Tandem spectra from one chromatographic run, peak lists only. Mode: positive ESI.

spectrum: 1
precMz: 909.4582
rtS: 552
m_z: [595.3436, 596.3477, 597.3524, 365.1310, 876.6460, 594.3317, 85.0986, 607.3440, 593.3311, 507.2237, 337.1019, 105.0714, 673.3527, 595.4458, 279.1996, 674.3712, 599.3489, 680.4442]
relInt: [1.000, 0.366, 0.146, 0.036, 0.032, 0.031, 0.029, 0.029, 0.028, 0.028, 0.027, 0.025, 0.025, 0.025, 0.025, 0.024, 0.024, 0.024]

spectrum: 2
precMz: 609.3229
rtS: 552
m_z: [607.3458, 609.3267, 497.1929, 554.2593, 553.2637, 551.2847, 607.4588, 319.1894, 477.2007, 279.2218, 80.9484, 495.2256, 606.4205, 137.0980, 239.1846, 252.1335, 309.2774, 163.0616]
relInt: [1.000, 0.375, 0.291, 0.250, 0.233, 0.182, 0.102, 0.091, 0.091, 0.089, 0.082, 0.079, 0.079, 0.078, 0.077, 0.077, 0.076, 0.075]

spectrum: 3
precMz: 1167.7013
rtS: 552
m_z: [595.3414, 596.3495, 593.3217, 608.3578, 673.3649, 581.3314, 799.1360, 609.3273, 707.3887, 594.3483, 821.8763, 597.4665, 607.3643, 693.4079, 449.3940, 620.5865, 596.1358, 717.4754]
relInt: [1.000, 0.312, 0.150, 0.083, 0.074, 0.072, 0.065, 0.062, 0.061, 0.058, 0.056, 0.056, 0.053, 0.052, 0.051, 0.049, 0.048, 0.047]

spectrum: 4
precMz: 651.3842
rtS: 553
m_z: [278.9888, 337.1025, 409.1235, 207.0065, 338.1080, 335.0519, 353.0640, 296.9993, 250.9939, 232.9829, 260.9818, 465.1849, 279.9925, 211.0930, 410.1227, 292.1934, 309.1302, 339.1097]
relInt: [1.000, 0.691, 0.247, 0.185, 0.163, 0.155, 0.141, 0.129, 0.113, 0.107, 0.074, 0.068, 0.066, 0.052, 0.049, 0.044, 0.043, 0.037]

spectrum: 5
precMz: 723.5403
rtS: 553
m_z: [542.4387, 721.3855, 175.1330, 291.2183, 233.1779, 117.0891, 186.1221, 309.2751, 543.4426, 367.2648, 115.0737, 215.1427, 505.3331, 361.2722, 523.3792, 159.1357, 234.1760, 465.3404]
relInt: [1.000, 0.684, 0.559, 0.536, 0.497, 0.375, 0.318, 0.240, 0.239, 0.235, 0.185, 0.185, 0.169, 0.155, 0.144, 0.130, 0.130, 0.126]

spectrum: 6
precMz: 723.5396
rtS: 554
m_z: [175.1321, 117.0897, 233.1743, 542.4387, 721.3744, 157.1204, 447.2867, 389.2524, 273.1843, 186.1232, 621.4180, 349.2567, 291.2221, 262.1999, 465.3451, 721.4855, 543.4445, 679.4594]
relInt: [1.000, 0.721, 0.568, 0.557, 0.475, 0.245, 0.236, 0.202, 0.193, 0.187, 0.179, 0.175, 0.172, 0.167, 0.165, 0.155, 0.154, 0.145]

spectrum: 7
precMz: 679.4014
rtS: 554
m_z: [679.4040, 365.1363, 337.1036, 366.1409, 623.3315, 677.4376, 338.1122, 199.1316, 624.3565, 309.2827, 677.3702, 139.1137, 516.4590, 251.1279, 625.3478, 267.1905, 221.1330, 306.0660]
relInt: [1.000, 0.478, 0.286, 0.147, 0.110, 0.091, 0.068, 0.067, 0.065, 0.065, 0.053, 0.052, 0.043, 0.042, 0.040, 0.033, 0.031, 0.031]

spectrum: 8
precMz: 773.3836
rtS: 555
m_z: [773.3839, 184.0735, 365.1341, 717.3219, 771.4827, 265.1656, 185.0722, 771.5430, 251.1241, 315.0872, 265.1217, 177.1140, 739.4294, 535.3134, 741.4538, 531.3596, 769.5944, 293.2374]
relInt: [1.000, 0.447, 0.123, 0.106, 0.091, 0.084, 0.081, 0.068, 0.066, 0.062, 0.060, 0.058, 0.058, 0.053, 0.052, 0.051, 0.051, 0.051]

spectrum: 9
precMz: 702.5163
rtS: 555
m_z: [542.4404, 540.4617, 184.0727, 702.5192, 687.4831, 541.4669, 699.4839, 377.3246, 700.4789, 339.2860, 367.0647, 425.1457, 543.4529, 699.4404, 115.0740, 365.1374, 195.1232, 337.2691]
relInt: [1.000, 0.670, 0.530, 0.448, 0.309, 0.286, 0.263, 0.226, 0.196, 0.196, 0.130, 0.127, 0.123, 0.122, 0.119, 0.117, 0.111, 0.107]

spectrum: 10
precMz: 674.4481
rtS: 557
m_z: [305.0643, 323.0752, 379.1352, 407.2057, 277.0713, 380.1391, 295.0821, 435.1949, 333.1343, 249.0730, 279.1195, 324.0715, 671.4763, 339.0705, 281.0255, 149.0614, 672.4600, 259.0635]
relInt: [1.000, 0.673, 0.567, 0.348, 0.295, 0.204, 0.199, 0.175, 0.151, 0.148, 0.148, 0.140, 0.136, 0.124, 0.119, 0.118, 0.111, 0.110]

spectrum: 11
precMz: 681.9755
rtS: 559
m_z: [679.4044, 680.4081, 401.2156, 337.1036, 365.1346, 345.1544, 215.0183, 87.0450, 133.0851, 117.0913, 289.0922, 389.2411, 197.0083, 261.1650, 338.1089, 366.1357, 279.1789, 457.2870]
relInt: [1.000, 0.523, 0.287, 0.234, 0.201, 0.172, 0.138, 0.135, 0.123, 0.102, 0.097, 0.080, 0.080, 0.076, 0.074, 0.072, 0.066, 0.060]

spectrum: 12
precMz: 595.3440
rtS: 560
m_z: [595.3435, 539.2841, 309.2779, 258.0324, 483.2209, 199.1342, 465.2111, 540.2814, 409.1436, 521.2758, 593.3240, 593.5003, 113.0931, 466.2063, 241.0207, 151.0813, 592.4037, 591.4092]
relInt: [1.000, 0.239, 0.110, 0.059, 0.058, 0.056, 0.047, 0.045, 0.041, 0.028, 0.027, 0.026, 0.025, 0.024, 0.022, 0.022, 0.021, 0.021]

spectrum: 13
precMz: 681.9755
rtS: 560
m_z: [679.4035, 365.1354, 680.4065, 337.1019, 271.0818, 509.3993, 327.1423, 401.2140, 345.1511, 87.0443, 157.1211, 117.0882, 366.1347, 175.1304, 679.5327, 272.0778, 680.4572, 203.1312]
relInt: [1.000, 0.766, 0.701, 0.415, 0.408, 0.367, 0.259, 0.254, 0.246, 0.234, 0.221, 0.213, 0.185, 0.173, 0.172, 0.169, 0.169, 0.155]

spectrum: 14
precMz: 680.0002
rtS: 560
m_z: [365.1340, 366.1366, 337.1021, 233.1734, 678.4487, 505.3431, 677.4150, 203.1276, 677.3824, 309.2200, 271.2639, 401.2163, 678.3938, 662.5992, 291.2170, 338.0981, 118.0912, 263.1357]
relInt: [1.000, 0.415, 0.328, 0.219, 0.207, 0.154, 0.126, 0.122, 0.122, 0.116, 0.116, 0.103, 0.101, 0.099, 0.098, 0.095, 0.092, 0.087]

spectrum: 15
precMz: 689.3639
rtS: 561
m_z: [689.3611, 687.4067, 479.2617, 497.2693, 687.4672, 423.1982, 365.1724, 215.0136, 193.1209, 137.1048, 480.2590, 179.1376, 291.1215, 164.0784, 545.2986, 407.3262, 637.3183, 236.1799]
relInt: [1.000, 0.407, 0.402, 0.374, 0.274, 0.234, 0.203, 0.130, 0.124, 0.113, 0.112, 0.109, 0.104, 0.104, 0.100, 0.095, 0.094, 0.093]

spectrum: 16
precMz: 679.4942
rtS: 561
m_z: [365.1340, 337.1010, 366.1385, 662.5939, 677.4144, 117.0909, 184.0702, 175.1273, 179.1058, 466.3367, 177.1107, 199.1303, 394.2735, 395.2666, 173.1263, 288.1876, 186.1197, 338.1102]
relInt: [1.000, 0.539, 0.302, 0.226, 0.224, 0.178, 0.121, 0.102, 0.098, 0.088, 0.082, 0.082, 0.082, 0.081, 0.081, 0.079, 0.076, 0.075]

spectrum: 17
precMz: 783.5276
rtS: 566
m_z: [184.0735, 783.5238, 781.5659, 780.5576, 124.9986, 311.2838, 337.1039, 395.3580, 146.9810, 309.2745, 159.1189, 185.0758, 599.5040, 262.2513, 244.1711, 197.1173, 781.4937, 780.6198]
relInt: [1.000, 0.355, 0.123, 0.094, 0.089, 0.075, 0.058, 0.057, 0.051, 0.049, 0.047, 0.045, 0.045, 0.039, 0.038, 0.036, 0.036, 0.036]

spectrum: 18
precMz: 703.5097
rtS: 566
m_z: [703.5036, 184.0710, 701.5204, 423.1280, 701.4418, 424.1288, 339.2888, 233.1702, 585.4137, 540.4593, 367.0661, 479.1930, 351.0695, 321.0615, 701.3676, 117.0909, 364.2663, 323.0716]
relInt: [1.000, 0.516, 0.490, 0.381, 0.349, 0.348, 0.275, 0.215, 0.209, 0.183, 0.179, 0.174, 0.153, 0.135, 0.131, 0.113, 0.108, 0.105]

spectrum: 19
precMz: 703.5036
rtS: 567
m_z: [703.4931, 184.0726, 701.5002, 423.1252, 339.2829, 377.1221, 701.3665, 233.1713, 425.1378, 701.4404, 585.4116, 340.2950, 117.0900, 321.0678, 367.0625, 541.4139, 479.1933, 349.0504]
relInt: [1.000, 0.770, 0.598, 0.556, 0.542, 0.512, 0.454, 0.390, 0.373, 0.369, 0.363, 0.326, 0.323, 0.262, 0.253, 0.204, 0.200, 0.190]

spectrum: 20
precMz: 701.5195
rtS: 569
m_z: [423.1254, 405.1160, 479.1877, 367.0649, 175.1320, 377.1237, 349.0522, 321.0619, 339.2861, 184.0709, 424.1268, 609.3192, 337.2690, 699.4976, 425.1376, 389.2440, 561.5367, 364.2555]
relInt: [1.000, 0.449, 0.399, 0.392, 0.376, 0.371, 0.347, 0.315, 0.312, 0.297, 0.294, 0.242, 0.225, 0.213, 0.209, 0.206, 0.191, 0.187]

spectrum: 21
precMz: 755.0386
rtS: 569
m_z: [175.1329, 117.0905, 233.1728, 291.2133, 157.1216, 447.2909, 186.1252, 184.0741, 215.1427, 563.3795, 361.2719, 755.0375, 389.2520, 505.3266, 251.1841, 115.0738, 621.4249, 244.1630]
relInt: [1.000, 0.898, 0.819, 0.714, 0.451, 0.444, 0.431, 0.377, 0.369, 0.340, 0.323, 0.313, 0.303, 0.288, 0.277, 0.255, 0.244, 0.228]

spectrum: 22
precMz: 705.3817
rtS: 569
m_z: [705.3812, 184.0738, 649.3176, 361.1584, 476.2324, 339.2872, 703.5331, 233.1771, 702.4606, 650.3258, 702.5132, 621.4100, 291.2155, 420.1657, 362.1629, 365.1308, 477.2265, 311.2941]
relInt: [1.000, 0.226, 0.120, 0.108, 0.106, 0.085, 0.082, 0.060, 0.056, 0.054, 0.046, 0.045, 0.043, 0.042, 0.041, 0.040, 0.040, 0.040]

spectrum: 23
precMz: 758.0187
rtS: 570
m_z: [758.0131, 184.0728, 755.5528, 447.2926, 117.0909, 175.1348, 186.1250, 560.4994, 389.2508, 244.1634, 679.4603, 233.1750, 563.3766, 621.4253, 737.4951, 722.5736, 747.0339, 505.3409]
relInt: [1.000, 0.679, 0.309, 0.250, 0.243, 0.226, 0.225, 0.207, 0.192, 0.181, 0.177, 0.158, 0.158, 0.156, 0.138, 0.113, 0.107, 0.103]

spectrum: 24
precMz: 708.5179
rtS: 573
m_z: [365.1353, 706.3920, 705.3789, 203.1268, 117.0889, 705.4531, 706.4739, 175.1288, 184.0750, 706.5488, 705.5611, 319.2129, 157.1191, 395.2598, 389.2469, 87.0466, 233.1782, 248.8321]
relInt: [1.000, 0.782, 0.561, 0.493, 0.489, 0.434, 0.424, 0.390, 0.385, 0.379, 0.352, 0.350, 0.328, 0.320, 0.279, 0.273, 0.250, 0.248]

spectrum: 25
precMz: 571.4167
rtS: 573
m_z: [571.4163, 478.5273, 569.3961, 314.3073, 114.0940, 127.1111, 505.9544, 441.3118, 100.0395, 162.0983, 214.1612, 133.0654, 179.1066, 361.2761, 143.0099, 172.1216, 411.3621, 413.2755]
relInt: [1.000, 0.097, 0.094, 0.074, 0.070, 0.068, 0.062, 0.060, 0.058, 0.058, 0.054, 0.050, 0.050, 0.050, 0.049, 0.049, 0.048, 0.048]

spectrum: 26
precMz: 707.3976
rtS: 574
m_z: [707.3981, 651.3329, 365.1431, 705.4964, 652.3350, 705.3803, 577.2571, 184.0725, 447.2939, 117.0898, 653.3364, 595.2779, 366.1362, 313.0262, 705.5756, 505.2747, 521.1972, 233.1705]
relInt: [1.000, 0.162, 0.061, 0.052, 0.051, 0.047, 0.033, 0.030, 0.027, 0.025, 0.022, 0.022, 0.020, 0.019, 0.019, 0.018, 0.016, 0.015]

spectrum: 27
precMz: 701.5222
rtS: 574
m_z: [313.0176, 425.1431, 369.0807, 481.2063, 295.0069, 482.2078, 426.1438, 370.0807, 555.2795, 314.0237, 611.3460, 701.5258, 351.0701, 296.0124, 233.1722, 699.5010, 352.0699, 267.0104]
relInt: [1.000, 0.977, 0.778, 0.542, 0.515, 0.135, 0.116, 0.101, 0.096, 0.094, 0.086, 0.086, 0.076, 0.068, 0.055, 0.053, 0.051, 0.050]

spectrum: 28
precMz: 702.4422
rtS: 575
m_z: [295.0073, 313.0186, 249.0031, 223.0234, 267.0114, 369.0792, 296.0117, 276.9980, 314.0220, 425.1409, 351.0676, 311.0012, 251.0147, 177.0185, 315.0218, 702.4437, 401.2373, 370.0826]
relInt: [1.000, 0.571, 0.180, 0.165, 0.158, 0.156, 0.113, 0.106, 0.099, 0.080, 0.060, 0.053, 0.051, 0.043, 0.041, 0.040, 0.038, 0.033]

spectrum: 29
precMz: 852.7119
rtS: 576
m_z: [283.2623, 852.7162, 849.6159, 284.2636, 849.4648, 353.2740, 850.5727, 424.3251, 223.1344, 279.1735, 850.6174, 495.3879, 650.5652, 139.1092, 453.3069, 225.1553, 244.8497, 285.2837]
relInt: [1.000, 0.336, 0.209, 0.143, 0.113, 0.087, 0.084, 0.079, 0.078, 0.076, 0.068, 0.067, 0.066, 0.065, 0.064, 0.062, 0.060, 0.059]

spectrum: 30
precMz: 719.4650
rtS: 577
m_z: [719.4667, 367.1386, 237.0029, 667.3259, 264.9974, 189.1151, 525.2681, 717.4889, 717.5242, 339.0715, 423.1974, 329.0077, 311.0793, 255.0124, 333.0374, 337.1010, 184.0740, 311.0024]
relInt: [1.000, 0.271, 0.233, 0.216, 0.209, 0.203, 0.203, 0.198, 0.181, 0.166, 0.166, 0.163, 0.140, 0.136, 0.131, 0.127, 0.125, 0.123]

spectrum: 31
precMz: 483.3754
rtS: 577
m_z: [483.3802, 481.3727, 133.0997, 113.0636, 209.1115, 135.0766, 146.0932, 107.0859, 313.3002, 233.1183, 267.2656, 429.3268, 312.3083, 224.1387, 243.1098, 178.1381, 135.1182, 462.3669]
relInt: [1.000, 0.115, 0.090, 0.070, 0.068, 0.066, 0.060, 0.057, 0.056, 0.055, 0.053, 0.053, 0.051, 0.051, 0.050, 0.047, 0.047, 0.047]

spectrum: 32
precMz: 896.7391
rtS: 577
m_z: [283.2630, 896.7310, 284.2674, 449.3115, 133.0849, 149.0981, 893.6288, 213.1158, 483.3820, 177.1150, 469.3388, 894.6098, 563.3630, 315.2870, 289.1309, 893.4635, 569.4482, 228.1989]
relInt: [1.000, 0.512, 0.267, 0.169, 0.162, 0.143, 0.139, 0.137, 0.130, 0.117, 0.115, 0.115, 0.111, 0.107, 0.098, 0.096, 0.094, 0.087]

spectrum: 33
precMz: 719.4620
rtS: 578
m_z: [719.4647, 311.0751, 575.2924, 333.0394, 184.0753, 265.0001, 423.1991, 367.1386, 305.0414, 717.5049, 337.0994, 389.0995, 525.2705, 717.5617, 283.0020, 311.0030, 717.4603, 339.0720]
relInt: [1.000, 0.491, 0.469, 0.458, 0.388, 0.370, 0.338, 0.336, 0.318, 0.272, 0.264, 0.260, 0.233, 0.230, 0.222, 0.213, 0.212, 0.211]

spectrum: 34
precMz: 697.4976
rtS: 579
m_z: [695.3954, 313.0163, 621.3250, 695.4988, 233.1734, 369.0783, 680.4822, 415.2367, 227.1323, 481.2036, 679.4776, 173.1300, 175.1316, 673.4863, 117.0925, 267.1523, 87.0473, 153.1280]
relInt: [1.000, 0.069, 0.064, 0.062, 0.060, 0.049, 0.045, 0.044, 0.043, 0.042, 0.034, 0.034, 0.032, 0.032, 0.031, 0.030, 0.028, 0.027]

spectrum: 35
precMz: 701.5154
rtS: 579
m_z: [425.1429, 369.0799, 313.0162, 295.0069, 481.2075, 509.2743, 611.3446, 537.2679, 314.0192, 379.1368, 426.1466, 339.2842, 323.0747, 482.2038, 117.0899, 184.0755, 267.0111, 315.0302]
relInt: [1.000, 0.741, 0.722, 0.539, 0.406, 0.322, 0.292, 0.228, 0.167, 0.143, 0.140, 0.139, 0.139, 0.138, 0.126, 0.118, 0.108, 0.100]

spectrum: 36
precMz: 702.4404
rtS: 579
m_z: [295.0072, 313.0180, 249.0028, 267.0131, 223.0218, 315.0330, 297.0223, 296.0093, 369.0787, 323.0752, 314.0241, 333.0357, 425.1424, 221.0063, 379.1378, 702.4470, 251.0112, 184.0759]
relInt: [1.000, 0.911, 0.437, 0.304, 0.260, 0.253, 0.212, 0.182, 0.162, 0.135, 0.117, 0.113, 0.101, 0.085, 0.070, 0.066, 0.065, 0.064]

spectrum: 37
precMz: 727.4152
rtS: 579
m_z: [727.4111, 724.3922, 725.3997, 313.0163, 671.3455, 295.0096, 724.4648, 723.4025, 725.5585, 597.2754, 723.5488, 541.2117, 337.2732, 369.0771, 461.2510, 725.5108, 433.2489, 361.2639]
relInt: [1.000, 0.281, 0.183, 0.181, 0.179, 0.114, 0.096, 0.090, 0.082, 0.068, 0.060, 0.053, 0.051, 0.051, 0.050, 0.050, 0.050, 0.046]

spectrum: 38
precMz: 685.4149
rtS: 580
m_z: [297.0219, 249.0012, 315.0349, 313.0204, 295.0075, 223.0249, 267.0143, 296.0114, 683.4781, 207.0307, 323.0804, 252.9967, 197.0508, 298.0227, 682.5236, 221.0108, 371.0964, 267.1537]
relInt: [1.000, 0.877, 0.671, 0.604, 0.586, 0.422, 0.269, 0.253, 0.253, 0.231, 0.167, 0.158, 0.156, 0.152, 0.141, 0.138, 0.138, 0.131]

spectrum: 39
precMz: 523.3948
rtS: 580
m_z: [523.3929, 521.3790, 521.3447, 521.4908, 109.1036, 231.0590, 135.1132, 153.0916, 99.0684, 278.2180, 255.1426, 393.2068, 229.1506, 225.1034, 338.2050, 237.0815, 520.3901, 315.1724]
relInt: [1.000, 0.206, 0.100, 0.091, 0.088, 0.088, 0.087, 0.082, 0.081, 0.078, 0.066, 0.063, 0.061, 0.060, 0.059, 0.056, 0.056, 0.056]

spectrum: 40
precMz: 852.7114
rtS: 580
m_z: [283.2622, 852.7070, 284.2642, 849.6423, 850.5925, 183.2102, 709.4133, 177.1145, 523.3470, 849.5419, 850.4735, 705.3877, 127.1480, 507.3706, 109.0947, 610.3913, 165.1123, 772.5062]
relInt: [1.000, 0.586, 0.304, 0.186, 0.163, 0.116, 0.113, 0.107, 0.102, 0.098, 0.094, 0.090, 0.087, 0.084, 0.080, 0.079, 0.078, 0.078]

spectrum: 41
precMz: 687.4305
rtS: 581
m_z: [315.0352, 297.0250, 225.0401, 249.0018, 283.0098, 313.0155, 223.0237, 371.0946, 301.0159, 687.4261, 298.0261, 211.0219, 251.0164, 221.0098, 269.0272, 229.0316, 295.0103, 255.0065]
relInt: [1.000, 0.792, 0.166, 0.156, 0.146, 0.130, 0.129, 0.124, 0.119, 0.115, 0.107, 0.105, 0.104, 0.100, 0.095, 0.092, 0.087, 0.082]

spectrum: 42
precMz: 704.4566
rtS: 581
m_z: [315.0346, 297.0245, 295.0056, 313.0180, 371.0967, 225.0389, 248.9999, 267.0133, 427.1572, 316.0365, 298.0261, 269.0299, 651.3332, 251.0158, 369.0796, 223.0238, 323.0747, 701.4540]
relInt: [1.000, 0.905, 0.311, 0.231, 0.202, 0.142, 0.138, 0.118, 0.113, 0.110, 0.109, 0.099, 0.099, 0.087, 0.082, 0.079, 0.064, 0.058]

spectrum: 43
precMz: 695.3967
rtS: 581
m_z: [695.3972, 693.4675, 621.3268, 593.3318, 227.1244, 197.1508, 521.2718, 692.4772, 399.2356, 419.2005, 594.3273, 693.5302, 622.3308, 640.3404, 107.0899, 639.3541, 311.2992, 211.0157]
relInt: [1.000, 0.133, 0.099, 0.089, 0.069, 0.065, 0.063, 0.062, 0.061, 0.058, 0.056, 0.053, 0.052, 0.052, 0.051, 0.051, 0.051, 0.050]

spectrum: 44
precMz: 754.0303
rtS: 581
m_z: [751.4247, 175.1330, 185.1150, 117.0895, 754.0328, 389.2498, 561.3665, 365.1308, 576.4867, 157.1209, 233.1701, 231.1594, 315.2855, 101.0962, 751.5309, 151.1059, 505.3299, 191.1273]
relInt: [1.000, 0.710, 0.479, 0.473, 0.460, 0.437, 0.413, 0.396, 0.394, 0.322, 0.320, 0.278, 0.259, 0.256, 0.241, 0.236, 0.235, 0.227]

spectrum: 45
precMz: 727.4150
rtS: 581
m_z: [724.3970, 727.4155, 723.3875, 725.3976, 668.3301, 667.3242, 149.1339, 337.1100, 313.0166, 725.5370, 724.9680, 724.4850, 338.1156, 337.2693, 233.1200, 671.3459, 333.0340, 413.2589]
relInt: [1.000, 0.496, 0.349, 0.340, 0.186, 0.125, 0.111, 0.102, 0.097, 0.095, 0.087, 0.083, 0.074, 0.071, 0.070, 0.070, 0.063, 0.063]

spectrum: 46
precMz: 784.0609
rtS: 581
m_z: [184.0747, 175.1340, 233.1727, 117.0919, 273.1893, 447.2910, 781.5416, 244.1658, 782.4973, 157.1195, 621.4100, 291.2057, 99.0795, 115.0760, 389.2924, 738.5046, 186.1211, 505.3298]
relInt: [1.000, 0.378, 0.332, 0.325, 0.246, 0.193, 0.193, 0.188, 0.182, 0.180, 0.177, 0.160, 0.159, 0.148, 0.135, 0.134, 0.133, 0.130]

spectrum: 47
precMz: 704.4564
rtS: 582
m_z: [315.0334, 297.0233, 295.0078, 225.0390, 427.1573, 371.0956, 313.0192, 316.0367, 298.0237, 651.3359, 267.0113, 333.0410, 251.0164, 269.0329, 249.0003, 223.0236, 323.0752, 365.1349]
relInt: [1.000, 0.992, 0.191, 0.189, 0.184, 0.182, 0.149, 0.122, 0.121, 0.092, 0.091, 0.087, 0.085, 0.083, 0.077, 0.076, 0.063, 0.053]

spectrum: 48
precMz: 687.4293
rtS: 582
m_z: [297.0231, 315.0326, 225.0396, 371.0967, 316.0349, 298.0282, 251.0179, 207.0268, 179.0333, 687.4379, 269.0259, 211.0244, 301.0226, 241.0339, 685.5010, 313.0193, 295.0111, 267.0050]
relInt: [1.000, 0.831, 0.302, 0.211, 0.146, 0.141, 0.128, 0.124, 0.105, 0.103, 0.090, 0.087, 0.083, 0.075, 0.074, 0.071, 0.070, 0.067]

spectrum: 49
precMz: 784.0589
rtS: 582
m_z: [184.0729, 175.1310, 233.1742, 117.0917, 291.2153, 393.2962, 621.4112, 157.1198, 505.3370, 781.5745, 389.2480, 447.2937, 99.0824, 737.4962, 407.2965, 563.3721, 215.1402, 465.3404]
relInt: [1.000, 0.829, 0.675, 0.608, 0.447, 0.387, 0.375, 0.343, 0.283, 0.275, 0.251, 0.215, 0.214, 0.211, 0.211, 0.188, 0.186, 0.178]

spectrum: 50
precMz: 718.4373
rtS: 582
m_z: [423.1992, 323.1455, 367.1364, 239.0895, 295.1519, 424.2024, 267.0852, 397.2211, 525.2675, 349.1282, 255.0135, 497.2679, 311.0001, 293.0671, 264.9965, 339.0721, 237.0007, 184.0712]
relInt: [1.000, 0.323, 0.319, 0.256, 0.249, 0.238, 0.228, 0.201, 0.180, 0.175, 0.171, 0.153, 0.135, 0.127, 0.126, 0.117, 0.108, 0.097]

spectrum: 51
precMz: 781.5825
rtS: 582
m_z: [779.4527, 233.1741, 393.2950, 175.1318, 291.2129, 157.1210, 117.0904, 781.5892, 349.2581, 563.3763, 413.2629, 407.3029, 447.3018, 184.0720, 465.3374, 779.5588, 389.2516, 166.1269]
relInt: [1.000, 0.917, 0.915, 0.812, 0.622, 0.597, 0.585, 0.544, 0.430, 0.429, 0.427, 0.381, 0.379, 0.332, 0.306, 0.302, 0.261, 0.253]

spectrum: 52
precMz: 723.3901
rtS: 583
m_z: [723.3904, 667.3284, 337.1036, 668.3314, 611.2618, 721.4107, 413.2657, 333.0360, 721.4930, 593.2565, 537.1918, 555.2024, 521.2775, 424.2055, 621.3158, 599.4152, 324.1507, 612.2701]
relInt: [1.000, 0.243, 0.135, 0.074, 0.059, 0.055, 0.041, 0.034, 0.024, 0.024, 0.024, 0.019, 0.018, 0.017, 0.017, 0.016, 0.013, 0.013]

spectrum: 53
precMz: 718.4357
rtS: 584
m_z: [423.2011, 323.1471, 424.2010, 367.1387, 311.0764, 295.1504, 349.1260, 267.0842, 264.9989, 239.0906, 397.2162, 497.2712, 237.0031, 339.0683, 311.0011, 255.0105, 292.9938, 329.0147]
relInt: [1.000, 0.517, 0.411, 0.337, 0.330, 0.259, 0.248, 0.237, 0.234, 0.228, 0.222, 0.182, 0.160, 0.149, 0.136, 0.112, 0.112, 0.111]

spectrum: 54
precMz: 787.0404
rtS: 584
m_z: [787.0391, 393.2953, 184.0740, 413.2659, 186.1218, 784.5681, 389.2478, 394.2993, 233.1725, 621.4136, 414.2736, 447.2919, 737.5093, 291.2160, 563.3760, 679.4538, 505.3348, 157.1194]
relInt: [1.000, 0.986, 0.747, 0.610, 0.580, 0.495, 0.474, 0.420, 0.349, 0.337, 0.316, 0.304, 0.281, 0.279, 0.274, 0.273, 0.266, 0.231]

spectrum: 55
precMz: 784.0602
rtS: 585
m_z: [175.1332, 233.1722, 393.2972, 117.0900, 389.2557, 784.0565, 302.2087, 186.1227, 505.3290, 413.2638, 215.1430, 157.1207, 291.2158, 621.4228, 563.3777, 465.3416, 349.2595, 781.4579]
relInt: [1.000, 0.782, 0.766, 0.685, 0.510, 0.394, 0.388, 0.387, 0.370, 0.347, 0.342, 0.327, 0.322, 0.313, 0.253, 0.246, 0.241, 0.241]

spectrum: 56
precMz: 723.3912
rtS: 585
m_z: [723.3954, 337.1027, 667.3357, 721.4036, 413.2625, 333.0339, 161.1298, 184.0709, 611.2634, 668.3480, 537.1838, 216.1845, 621.3215, 381.1970, 593.3209, 149.0578, 195.1344, 519.2950]
relInt: [1.000, 0.227, 0.132, 0.125, 0.092, 0.057, 0.044, 0.031, 0.031, 0.030, 0.028, 0.026, 0.026, 0.025, 0.025, 0.024, 0.024, 0.024]

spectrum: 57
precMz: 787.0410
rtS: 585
m_z: [787.0400, 447.2909, 186.1223, 184.0731, 563.3770, 233.1745, 175.1330, 784.5584, 393.2955, 505.3343, 117.0906, 389.2497, 737.4904, 784.0546, 785.0623, 621.4097, 413.2623, 680.4622]
relInt: [1.000, 0.486, 0.461, 0.437, 0.408, 0.394, 0.350, 0.318, 0.310, 0.301, 0.276, 0.245, 0.222, 0.221, 0.214, 0.207, 0.202, 0.193]

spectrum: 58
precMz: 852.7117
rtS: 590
m_z: [283.2631, 852.7083, 284.2689, 177.1110, 285.2657, 127.1481, 849.4868, 659.4468, 765.5518, 215.1265, 519.3206, 491.2656, 183.0922, 621.2780, 423.1903, 251.1207, 403.0576, 249.2153]
relInt: [1.000, 0.270, 0.206, 0.106, 0.097, 0.077, 0.073, 0.069, 0.066, 0.060, 0.058, 0.054, 0.053, 0.053, 0.053, 0.052, 0.052, 0.051]

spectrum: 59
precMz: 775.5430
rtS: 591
m_z: [233.1740, 117.0887, 184.0741, 365.1371, 535.2530, 609.3228, 773.5584, 423.1287, 175.1339, 773.5928, 479.1926, 337.1055, 291.2179, 407.3091, 127.0748, 554.3675, 273.1913, 405.1162]
relInt: [1.000, 0.806, 0.776, 0.771, 0.693, 0.618, 0.521, 0.482, 0.477, 0.446, 0.410, 0.381, 0.361, 0.354, 0.307, 0.283, 0.276, 0.274]

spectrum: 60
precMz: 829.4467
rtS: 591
m_z: [829.4462, 365.1359, 827.6091, 489.3567, 407.2022, 233.1082, 517.3831, 484.3770, 100.1025, 785.5399, 337.1036, 827.5208, 305.2119, 545.3599, 826.6161, 487.3223, 489.1565, 629.4200]
relInt: [1.000, 0.407, 0.300, 0.174, 0.163, 0.162, 0.129, 0.128, 0.123, 0.123, 0.122, 0.115, 0.107, 0.104, 0.104, 0.100, 0.097, 0.095]

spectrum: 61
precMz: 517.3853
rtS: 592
m_z: [261.1464, 517.3865, 262.1489, 235.1302, 186.1451, 155.1103, 81.0681, 311.2814, 222.1512, 233.1192, 140.0761, 173.1289, 481.3006, 263.1816, 389.2405, 197.1514, 234.1214, 289.1874]
relInt: [1.000, 0.368, 0.185, 0.097, 0.050, 0.048, 0.045, 0.042, 0.041, 0.041, 0.037, 0.036, 0.036, 0.035, 0.034, 0.034, 0.033, 0.033]

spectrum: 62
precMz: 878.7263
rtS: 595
m_z: [309.2756, 310.2819, 878.7193, 183.2076, 876.6155, 483.3753, 321.2372, 477.3455, 225.1489, 533.3881, 365.0179, 311.2493, 89.0593, 266.1453, 367.2647, 508.3690, 81.0723, 875.4561]
relInt: [1.000, 0.382, 0.253, 0.136, 0.131, 0.104, 0.090, 0.087, 0.077, 0.076, 0.074, 0.072, 0.069, 0.068, 0.064, 0.064, 0.064, 0.062]

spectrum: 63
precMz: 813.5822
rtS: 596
m_z: [175.1301, 409.0725, 233.1746, 117.0906, 389.2522, 284.2590, 809.6961, 302.1983, 483.1487, 291.2222, 353.0117, 679.4534, 465.1420, 407.2959, 563.3830, 595.2819, 811.6685, 539.2120]
relInt: [1.000, 0.901, 0.780, 0.717, 0.627, 0.447, 0.442, 0.416, 0.413, 0.405, 0.375, 0.346, 0.341, 0.303, 0.282, 0.280, 0.277, 0.266]

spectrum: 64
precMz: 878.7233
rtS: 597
m_z: [309.2775, 878.7299, 310.2808, 533.3831, 875.6138, 111.1190, 185.1253, 876.7100, 876.6046, 291.1886, 117.0937, 337.2296, 876.4893, 875.6724, 155.1056, 177.1126, 316.2916, 311.2852]
relInt: [1.000, 0.574, 0.493, 0.130, 0.103, 0.101, 0.099, 0.097, 0.094, 0.092, 0.086, 0.082, 0.081, 0.080, 0.078, 0.076, 0.074, 0.073]

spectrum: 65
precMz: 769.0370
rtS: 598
m_z: [175.1323, 765.4349, 765.6500, 157.1234, 769.0399, 203.1242, 261.1696, 765.5863, 767.4506, 287.1839, 279.1806, 766.5967, 765.4891, 251.1884, 206.1357, 766.5413, 117.0903, 115.0737]
relInt: [1.000, 0.940, 0.854, 0.824, 0.757, 0.700, 0.659, 0.575, 0.572, 0.540, 0.506, 0.501, 0.462, 0.458, 0.451, 0.430, 0.426, 0.414]

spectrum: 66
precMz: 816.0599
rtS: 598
m_z: [816.0620, 813.6365, 813.5948, 175.1327, 505.3345, 621.4174, 563.3689, 447.2943, 233.1704, 186.1240, 679.4565, 215.1440, 117.0879, 244.1625, 99.0818, 157.1204, 813.0773, 389.2475]
relInt: [1.000, 0.622, 0.484, 0.434, 0.293, 0.292, 0.289, 0.250, 0.247, 0.213, 0.199, 0.197, 0.165, 0.164, 0.140, 0.138, 0.135, 0.128]

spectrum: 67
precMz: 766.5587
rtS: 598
m_z: [283.2591, 764.6536, 365.1351, 175.1292, 763.4478, 157.1221, 291.2111, 203.1259, 261.1708, 255.2325, 337.1063, 764.4771, 437.1075, 117.0920, 359.2028, 233.1728, 620.4083, 425.3021]
relInt: [1.000, 0.794, 0.581, 0.335, 0.321, 0.282, 0.282, 0.281, 0.275, 0.267, 0.236, 0.230, 0.213, 0.205, 0.180, 0.176, 0.174, 0.171]

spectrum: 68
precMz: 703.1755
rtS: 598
m_z: [701.5113, 117.0902, 365.1357, 184.0701, 233.1720, 215.1608, 157.1193, 273.1882, 679.4550, 561.5216, 505.3369, 447.2936, 97.0649, 244.1647, 291.2172, 360.2503, 175.1308, 583.4130]
relInt: [1.000, 0.825, 0.702, 0.622, 0.608, 0.587, 0.563, 0.553, 0.438, 0.426, 0.425, 0.421, 0.384, 0.332, 0.330, 0.329, 0.318, 0.310]

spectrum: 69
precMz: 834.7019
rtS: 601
m_z: [309.2743, 310.2835, 834.6982, 831.5358, 453.1418, 133.0856, 177.1132, 533.3822, 831.6050, 227.1246, 365.1263, 489.3616, 535.3992, 521.3787, 831.4594, 299.1741, 283.2721, 188.0977]
relInt: [1.000, 0.234, 0.221, 0.136, 0.106, 0.086, 0.082, 0.081, 0.075, 0.072, 0.070, 0.059, 0.057, 0.056, 0.053, 0.052, 0.050, 0.050]

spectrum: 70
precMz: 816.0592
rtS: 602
m_z: [816.0629, 813.5822, 186.1227, 215.1434, 244.1636, 813.6277, 273.1849, 563.3751, 175.1325, 447.2902, 621.4121, 813.0761, 505.3333, 814.0795, 389.2543, 117.0901, 679.4575, 233.1737]
relInt: [1.000, 0.481, 0.375, 0.359, 0.299, 0.272, 0.201, 0.195, 0.183, 0.177, 0.176, 0.173, 0.166, 0.158, 0.157, 0.145, 0.137, 0.121]

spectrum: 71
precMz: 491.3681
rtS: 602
m_z: [491.3683, 235.1294, 209.1158, 489.3284, 129.0784, 109.0995, 192.0740, 95.0508, 197.1529, 173.0915, 184.8312, 233.1222, 213.1392, 246.1882, 263.1591, 489.3727, 488.3628, 257.1897]
relInt: [1.000, 0.161, 0.096, 0.080, 0.076, 0.064, 0.060, 0.056, 0.055, 0.050, 0.048, 0.048, 0.044, 0.043, 0.042, 0.042, 0.040, 0.039]

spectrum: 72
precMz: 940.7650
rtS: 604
m_z: [283.2605, 940.7632, 284.2607, 936.5392, 938.6854, 937.5457, 936.6615, 538.4503, 243.1710, 111.1193, 320.8600, 136.0829, 546.3696, 547.2617, 115.0742, 125.0651, 207.1341, 117.0938]
relInt: [1.000, 0.429, 0.221, 0.156, 0.137, 0.110, 0.085, 0.068, 0.066, 0.065, 0.065, 0.065, 0.062, 0.061, 0.060, 0.060, 0.060, 0.059]

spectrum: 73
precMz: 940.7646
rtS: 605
m_z: [283.2622, 940.7644, 284.2681, 937.5516, 937.7118, 621.2518, 285.2678, 938.6599, 593.1927, 89.0626, 623.4980, 324.2329, 529.2896, 936.5361, 272.0662, 277.2149, 938.5576, 936.6561]
relInt: [1.000, 0.709, 0.328, 0.216, 0.173, 0.156, 0.153, 0.149, 0.130, 0.128, 0.128, 0.115, 0.111, 0.107, 0.104, 0.103, 0.102, 0.101]

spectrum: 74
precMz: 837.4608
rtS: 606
m_z: [837.4614, 309.2784, 835.4803, 310.2820, 834.7008, 781.4034, 538.2640, 833.5712, 835.7114, 835.5549, 834.6508, 183.2106, 341.0190, 133.0890, 311.2895, 147.1081, 640.3439, 275.1995]
relInt: [1.000, 0.397, 0.303, 0.174, 0.118, 0.057, 0.052, 0.049, 0.046, 0.044, 0.039, 0.035, 0.035, 0.024, 0.024, 0.023, 0.022, 0.021]

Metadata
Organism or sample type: Homo sapiens
Mass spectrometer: maXis
Study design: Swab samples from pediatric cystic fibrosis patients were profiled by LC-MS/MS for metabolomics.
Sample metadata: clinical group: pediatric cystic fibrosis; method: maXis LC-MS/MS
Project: Pediatric CF samples
Tags: Cystic fibrosis, pediatric
MassIVE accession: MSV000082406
